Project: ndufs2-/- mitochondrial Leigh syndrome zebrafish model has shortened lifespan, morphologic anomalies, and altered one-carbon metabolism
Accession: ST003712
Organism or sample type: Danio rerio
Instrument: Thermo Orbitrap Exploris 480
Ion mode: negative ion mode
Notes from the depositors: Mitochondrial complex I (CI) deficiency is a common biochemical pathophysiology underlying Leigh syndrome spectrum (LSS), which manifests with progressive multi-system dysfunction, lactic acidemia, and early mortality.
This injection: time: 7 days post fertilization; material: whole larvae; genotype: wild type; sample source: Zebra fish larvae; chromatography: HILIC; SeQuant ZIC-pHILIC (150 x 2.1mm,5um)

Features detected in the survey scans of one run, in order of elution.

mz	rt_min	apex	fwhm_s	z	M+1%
144.067	4.98	2.0e5	17	-	-
296.035	4.98	1.8e5	13	-	-
245.078	4.98	1.7e5	13	-	-
403.220	4.98	1.7e5	14	-	-
285.087	4.98	1.6e5	11	-	-
184.002	4.98	1.5e5	16	-	-
239.141	4.98	1.4e5	12	-	-
403.053	4.98	1.3e5	20	-	-
365.097	4.98	1.3e5	14	-	-
118.051	4.98	1.2e5	23	-	-
318.083	5.00	7.3e5	14	1	10
294.038	5.00	4.6e5	16	-	-
387.079	5.00	4.4e5	13	1	17
286.031	5.00	2.9e5	17	-	-
192.990	5.00	2.3e5	17	-	-
283.268	5.00	1.7e5	9	-	-
334.057	5.00	1.5e5	19	-	-
511.122	5.00	1.3e5	6	-	-
310.012	5.00	1.3e5	11	-	-
175.025	5.02	2.0e6	13	1	5
159.030	5.02	1.1e6	13	-	-
98.025	5.02	4.5e5	13	-	-
243.161	5.02	3.1e5	14	-	-
321.057	5.02	1.7e5	13	-	-
331.053	5.02	1.6e5	9	-	-
157.014	5.02	1.2e5	16	-	-
201.125	5.05	1.8e6	10	1	10
185.010	5.05	5.4e5	13	-	-
254.221	5.05	1.5e5	184	-	-
252.088	5.07	7.9e5	11	1	13
122.025	5.07	3.7e5	13	-	-
191.083	5.07	3.4e5	11	-	-
185.969	5.07	1.4e5	14	-	-
251.104	5.10	2.7e5	12	-	-
158.046	5.12	1.3e6	10	1	7
664.218	5.12	1.8e5	14	-	-
279.010	5.12	1.6e5	14	-	-
307.074	5.12	1.2e5	14	-	-
203.074	5.14	1.5e5	7	-	-
112.041	5.14	1.5e5	13	-	-
187.109	5.17	6.0e5	11	-	-
663.215	5.19	4.9e5	14	-	-
404.083	5.19	2.3e5	11	-	-
190.037	5.19	2.1e5	7	-	-
258.008	5.19	2.0e5	10	-	-
169.012	5.19	2.0e5	10	-	-
97.030	5.19	1.5e5	20	-	-
180.031	5.19	1.5e5	13	-	-
292.131	5.19	1.3e5	17	-	-
234.067	5.22	2.8e5	16	-	-
435.237	5.22	1.3e5	14	-	-
234.058	5.22	1.3e5	13	-	-
385.063	5.22	1.1e5	14	-	-
211.062	5.24	8.5e5	10	1	12
192.042	5.24	1.8e5	14	-	-
612.410	5.24	1.3e5	26	-	-
217.037	5.24	1.2e5	13	-	-
101.025	5.26	1.6e6	11	-	-
611.159	5.26	9.1e5	13	1	21
235.061	5.26	7.6e5	14	1	12
180.053	5.26	5.7e5	13	-	-
627.133	5.26	3.7e5	13	-	-
486.088	5.26	2.6e5	13	-	-
461.059	5.26	2.5e5	19	-	-
272.041	5.26	2.2e5	11	-	-
256.046	5.26	2.0e5	19	-	-
633.141	5.26	1.4e5	9	-	-
316.067	5.26	1.3e5	16	-	-
149.995	5.26	1.3e5	10	-	-
249.092	5.26	1.3e5	9	-	-
633.327	5.26	1.2e5	14	-	-
350.075	5.26	1.1e5	10	-	-
255.238	5.26	1.1e5	86	-	-
172.098	5.26	1.1e5	16	-	-
529.156	5.29	1.6e6	13	1	20
217.120	5.29	1.4e6	11	1	12
469.135	5.29	6.6e5	11	1	16
192.053	5.29	5.7e5	19	-	-
216.053	5.29	4.6e5	16	-	-
464.106	5.29	3.9e5	13	1	23
92.975	5.29	2.8e5	9	-	-
318.168	5.29	2.6e5	22	-	-
458.091	5.29	2.4e5	17	-	-
377.091	5.29	2.2e5	17	-	-
160.008	5.29	2.0e5	10	-	-
502.062	5.29	2.0e5	11	-	-
551.138	5.29	1.5e5	13	-	-
258.045	5.29	1.4e5	10	-	-
474.065	5.29	1.3e5	17	-	-
405.092	5.29	1.3e5	7	-	-
292.023	5.29	1.2e5	17	-	-
332.050	5.29	1.2e5	14	-	-
297.060	5.31	7.7e5	17	1	10
220.065	5.31	7.3e5	10	-	-
232.548	5.31	2.6e5	11	2	30
384.149	5.31	1.8e5	11	-	-
188.093	5.31	1.6e5	9	-	-
155.072	5.31	1.3e5	29	-	-
221.094	5.33	2.7e5	9	-	-
272.041	5.33	2.3e5	6	-	-
164.003	5.33	2.2e5	13	-	-
575.269	5.33	1.9e5	13	-	-
235.046	5.33	1.7e5	14	-	-
430.232	5.33	1.4e5	16	-	-
287.151	5.33	1.3e5	13	-	-
501.666	5.33	1.2e5	36	-	-
725.386	5.33	1.2e5	42	-	-
190.037	5.36	6.5e5	10	-	-
187.062	5.36	5.9e5	11	-	-
498.342	5.36	4.5e5	19	1	33
359.194	5.36	2.4e5	13	-	-
99.045	5.36	2.0e5	11	-	-
278.115	5.36	1.5e5	9	-	-
484.097	5.36	1.5e5	10	-	-
283.131	5.38	5.3e5	13	-	-
219.081	5.38	4.0e5	9	-	-
319.152	5.38	1.8e5	11	-	-
96.970	5.38	1.5e5	32	-	-
371.267	5.38	1.5e5	20	-	-
352.090	5.41	5.8e5	13	1	13
329.184	5.41	2.6e5	14	-	-
163.062	5.41	1.5e5	14	-	-
115.004	5.43	1.7e6	10	-	-
190.037	5.43	7.4e5	11	1	11
259.131	5.43	1.2e5	9	-	-
359.031	5.43	1.2e5	9	-	-
99.009	5.45	7.7e5	14	-	-
222.078	5.45	7.0e5	10	1	13
148.063	5.45	2.8e5	10	-	-
385.258	5.45	2.4e5	16	-	-
537.666	5.45	1.9e5	33	2	49
131.072	5.45	1.9e5	16	-	-
129.020	5.48	1.5e6	6	-	-
267.074	5.48	1.1e6	4	-	-
246.075	5.48	1.0e6	10	1	11
201.089	5.48	4.4e5	9	-	-
244.131	5.48	4.0e5	11	-	-
173.046	5.48	3.3e5	10	-	-
258.146	5.48	3.0e5	39	-	-
262.049	5.48	2.7e5	10	-	-
164.070	5.48	2.5e5	9	-	-
351.133	5.48	1.9e5	6	-	-
203.039	5.48	1.8e5	7	-	-
162.042	5.48	1.7e5	11	-	-
569.252	5.48	1.5e5	13	-	-
222.031	5.48	1.3e5	7	-	-
315.072	5.48	1.2e5	9	-	-
204.065	5.48	1.2e5	9	-	-
147.046	5.50	1.0e6	10	1	9
249.050	5.50	3.0e5	9	-	-
306.084	5.50	1.8e5	11	-	-
400.221	5.50	1.7e5	9	-	-
149.995	5.50	1.6e5	27	-	-
563.790	5.50	1.3e5	17	2	70
168.042	5.50	1.2e5	9	-	-
89.025	5.53	1.9e6	21	-	-
187.109	5.53	8.2e5	11	1	10
263.016	5.53	2.7e5	20	-	-
321.047	5.53	1.5e5	6	-	-
165.069	5.53	1.5e5	9	-	-
326.075	5.55	2.4e5	10	-	-
349.077	5.55	1.3e5	16	-	-
303.036	5.55	1.3e5	7	-	-
119.947	5.55	1.2e5	33	-	-
146.966	5.57	2.1e6	19	-	-
358.105	5.57	7.3e5	6	-	-
188.057	5.57	6.1e5	10	-	-
281.151	5.57	1.6e5	9	-	-
236.005	5.60	1.8e6	17	1	7
162.940	5.60	4.1e5	10	-	-
102.056	5.60	3.5e5	13	-	-
352.052	5.60	2.2e5	11	-	-
534.784	5.60	1.9e5	17	2	54
133.051	5.60	1.8e5	16	-	-
235.119	5.60	1.5e5	10	-	-
330.070	5.60	1.2e5	9	-	-
273.085	5.62	4.3e5	7	-	-
253.032	5.62	3.3e5	19	-	-
449.205	5.62	3.0e5	11	1	28
159.078	5.62	2.3e5	10	-	-
822.714	5.62	2.2e5	24	1	45
266.090	5.62	1.8e5	13	-	-
474.181	5.62	1.8e5	10	-	-
247.167	5.62	1.6e5	9	-	-
274.141	5.62	1.5e5	13	-	-
168.078	5.65	3.3e5	9	-	-
229.145	5.65	3.0e5	11	-	-
384.106	5.65	2.9e5	9	-	-
166.099	5.65	2.5e5	9	-	-
143.992	5.65	1.8e5	23	-	-
204.000	5.65	1.3e5	14	-	-
213.125	5.65	1.3e5	30	-	-
187.025	5.67	1.8e6	14	1	6
142.999	5.67	1.1e6	42	1	7
295.067	5.67	4.2e5	9	-	-
402.116	5.67	3.8e5	7	1	21
429.200	5.67	3.1e5	7	-	-
379.084	5.67	2.8e5	13	1	18
823.383	5.67	1.8e5	21	-	-
345.178	5.67	1.6e5	14	-	-
169.015	5.67	1.4e5	24	-	-
228.065	5.67	1.2e5	11	-	-
437.215	5.69	7.5e5	7	-	-
303.082	5.69	5.5e5	9	-	-
88.041	5.69	4.7e5	19	-	-
322.078	5.69	2.8e5	9	-	-
313.062	5.69	2.6e5	11	-	-
445.201	5.69	2.5e5	6	-	-
218.100	5.69	2.5e5	7	-	-
161.082	5.69	2.1e5	10	-	-
218.107	5.69	1.9e5	7	-	-
446.227	5.69	1.8e5	11	-	-
395.058	5.69	1.6e5	11	-	-
226.090	5.69	1.3e5	6	-	-
255.229	5.69	1.1e5	33	-	-
319.056	5.69	1.1e5	7	-	-
154.026	5.72	8.4e5	11	-	-
392.121	5.72	5.8e5	9	1	15
300.107	5.72	3.7e5	10	-	-
410.131	5.72	3.7e5	9	-	-
254.081	5.72	3.5e5	10	1	15
244.100	5.72	3.5e5	7	1	13
823.048	5.72	2.5e5	26	-	-
218.107	5.72	2.0e5	9	-	-
146.083	5.72	1.9e5	9	-	-
235.076	5.72	1.9e5	9	-	-
276.063	5.72	1.5e5	7	-	-
180.042	5.72	1.2e5	10	-	-
205.036	5.74	6.2e5	13	-	-
166.018	5.74	5.0e5	9	-	-
220.108	5.74	2.5e5	9	-	-
147.067	5.74	1.8e5	13	-	-
167.035	5.77	1.6e5	19	-	-
156.991	5.79	2.1e6	56	-	-
89.025	5.79	1.9e6	14	-	-
228.994	5.79	1.6e6	10	-	-
212.988	5.79	4.4e5	21	-	-
216.015	5.79	1.6e5	23	-	-
262.956	5.79	1.2e5	14	-	-
429.137	5.81	1.5e5	10	-	-
231.996	5.81	1.4e5	14	-	-
949.484	5.81	1.2e5	19	-	-
176.981	5.81	1.2e5	19	-	-
173.010	5.84	1.1e6	47	-	-
237.056	5.84	9.1e5	10	1	8
221.067	5.84	5.8e5	19	-	-
210.045	5.84	1.9e5	10	-	-
223.020	5.84	1.6e5	26	-	-
934.084	5.84	1.2e5	21	-	-
217.004	5.86	1.5e6	43	-	-
103.040	5.86	5.4e5	11	-	-
263.024	5.86	3.2e5	13	-	-
196.029	5.86	2.7e5	10	-	-
181.051	5.86	2.3e5	10	-	-
116.973	5.86	2.1e5	21	-	-
235.046	5.86	1.4e5	11	-	-
236.993	5.86	1.1e5	53	-	-
111.009	5.88	4.8e5	43	-	-
602.335	5.88	2.1e5	19	1	37
283.029	5.88	2.1e5	21	-	-
210.014	5.88	2.0e5	24	-	-
201.052	5.88	1.5e5	9	-	-
208.986	5.91	1.1e6	47	1	8
226.013	5.91	5.9e5	36	-	-
178.018	5.91	2.3e5	7	-	-
173.094	5.91	2.1e5	14	-	-
395.132	5.91	1.8e5	6	-	-
228.010	5.91	1.6e5	26	-	-
205.066	5.91	1.3e5	9	-	-
151.027	5.93	1.4e6	4	-	-
232.046	5.93	9.7e5	4	1	11
233.026	5.93	2.6e5	10	-	-
283.079	5.93	2.6e5	19	-	-
142.051	5.93	2.4e5	11	-	-
336.031	5.93	2.1e5	19	-	-
352.005	5.93	1.9e5	10	-	-
197.049	5.93	1.6e5	10	-	-
184.011	5.96	1.1e6	46	-	-
233.031	5.96	4.6e5	39	-	-
314.049	5.96	4.3e5	14	-	-
248.020	5.96	2.8e5	13	-	-
258.057	5.96	1.9e5	17	-	-
244.131	5.96	1.9e5	10	-	-
374.058	5.96	1.6e5	10	-	-
172.024	5.96	1.3e5	16	-	-
308.032	5.96	1.3e5	10	-	-
323.074	5.98	2.1e6	6	1	12
208.001	5.98	8.5e5	13	-	-
130.051	5.98	8.4e5	7	-	-
256.060	5.98	7.0e5	16	-	-
242.079	5.98	6.5e5	11	-	-
232.033	5.98	2.5e5	13	-	-
317.016	5.98	2.5e5	11	-	-
292.054	5.98	2.0e5	9	-	-
353.085	5.98	2.0e5	7	-	-
330.023	5.98	1.9e5	14	-	-
89.024	5.98	1.8e5	13	-	-
223.975	5.98	1.6e5	13	-	-
301.042	6.00	7.6e5	13	1	9
151.040	6.00	6.6e5	11	-	-
301.092	6.00	3.9e5	7	-	-
235.020	6.00	3.0e5	11	-	-
389.092	6.00	2.9e5	11	-	-
108.021	6.00	2.0e5	10	-	-
421.051	6.00	1.9e5	10	-	-
496.106	6.00	1.7e5	7	-	-
381.033	6.00	1.6e5	10	-	-
383.012	6.00	1.5e5	9	-	-
133.016	6.03	1.8e6	10	1	6
262.056	6.03	9.4e5	7	-	-
339.048	6.03	6.0e5	10	-	-
243.063	6.03	4.0e5	11	-	-
405.077	6.03	3.7e5	10	-	-
186.019	6.03	3.6e5	11	-	-
278.030	6.03	3.1e5	7	-	-
209.998	6.03	2.6e5	11	-	-
512.080	6.03	2.4e5	11	-	-
369.068	6.03	2.0e5	9	-	-
376.115	6.03	2.0e5	10	-	-
417.160	6.03	1.7e5	11	-	-
397.007	6.03	1.5e5	11	-	-
135.027	6.03	1.4e5	10	-	-
188.016	6.03	1.3e5	13	-	-
107.037	6.03	1.3e5	10	-	-
344.059	6.03	1.2e5	7	-	-
490.048	6.03	1.2e5	10	-	-
474.074	6.03	1.2e5	7	-	-
145.015	6.05	1.0e6	11	-	-
171.028	6.05	8.7e5	10	-	-
177.041	6.05	7.9e5	11	-	-
275.059	6.05	5.9e5	7	-	-
258.080	6.05	5.4e5	7	-	-
127.004	6.05	4.3e5	10	-	-
201.038	6.05	3.2e5	7	-	-
663.214	6.05	3.1e5	14	1	39
231.037	6.05	2.8e5	11	-	-
171.015	6.05	2.4e5	10	-	-
279.010	6.05	2.2e5	24	-	-
240.074	6.05	2.0e5	7	-	-
164.036	6.05	1.6e5	60	-	-
240.024	6.05	1.5e5	9	-	-
350.072	6.05	1.4e5	6	-	-
289.038	6.05	1.2e5	9	-	-
284.268	6.08	2.1e6	17	-	-
189.058	6.08	8.6e5	10	-	-
288.987	6.08	4.2e5	7	-	-
270.976	6.08	3.6e5	9	-	-
352.089	6.08	2.9e5	7	-	-
375.152	6.08	2.2e5	12	-	-
321.076	6.08	2.2e5	7	-	-
300.138	6.08	1.7e5	6	-	-
260.058	6.08	1.5e5	6	-	-
133.032	6.08	1.5e5	9	-	-
213.005	6.08	1.4e5	10	-	-
247.014	6.08	1.2e5	10	-	-
283.269	6.08	1.2e5	23	-	-
221.547	6.08	1.2e5	13	-	-
116.036	6.10	6.0e5	12	-	-
788.364	6.10	4.5e5	12	1	29
236.079	6.10	3.7e5	6	-	-
115.021	6.10	3.2e5	10	-	-
188.062	6.10	3.1e5	9	-	-
353.120	6.10	1.7e5	9	-	-
192.999	6.10	1.4e5	16	-	-
83.014	6.10	1.3e5	32	-	-
229.001	6.10	1.2e5	32	-	-
203.020	6.12	1.2e6	12	-	-
201.058	6.12	9.0e5	7	-	-
94.981	6.12	3.9e5	9	-	-
200.062	6.12	2.4e5	6	-	-
112.988	6.12	2.3e5	9	-	-
278.071	6.12	1.7e5	19	-	-
299.044	6.12	1.2e5	9	-	-
259.119	6.12	1.1e5	17	-	-
129.020	6.15	6.2e5	16	1	11
393.678	6.15	4.5e5	13	2	40
230.047	6.15	3.5e5	9	-	-
145.051	6.15	3.2e5	24	-	-
284.123	6.15	2.4e5	10	-	-
223.083	6.15	1.6e5	9	-	-
260.079	6.15	1.5e5	10	-	-
285.086	6.15	1.2e5	14	-	-
85.005	6.17	1.1e6	37	-	-
192.053	6.17	5.6e5	6	-	-
215.129	6.17	4.1e5	13	-	-
214.066	6.17	2.9e5	10	-	-
217.036	6.17	2.5e5	10	-	-
114.020	6.17	1.5e5	10	-	-
207.088	6.17	1.2e5	7	-	-
254.016	6.19	1.1e6	7	-	-
189.077	6.19	3.6e5	9	-	-
102.028	6.19	2.4e5	40	-	-
472.230	6.19	2.0e5	17	-	-
299.075	6.19	2.0e5	6	-	-
204.023	6.19	1.2e5	13	-	-
176.981	6.19	1.1e5	9	-	-
184.011	6.22	1.3e6	33	-	-
152.083	6.22	3.3e5	7	-	-
318.083	6.22	3.2e5	7	-	-
294.038	6.22	2.0e5	7	-	-
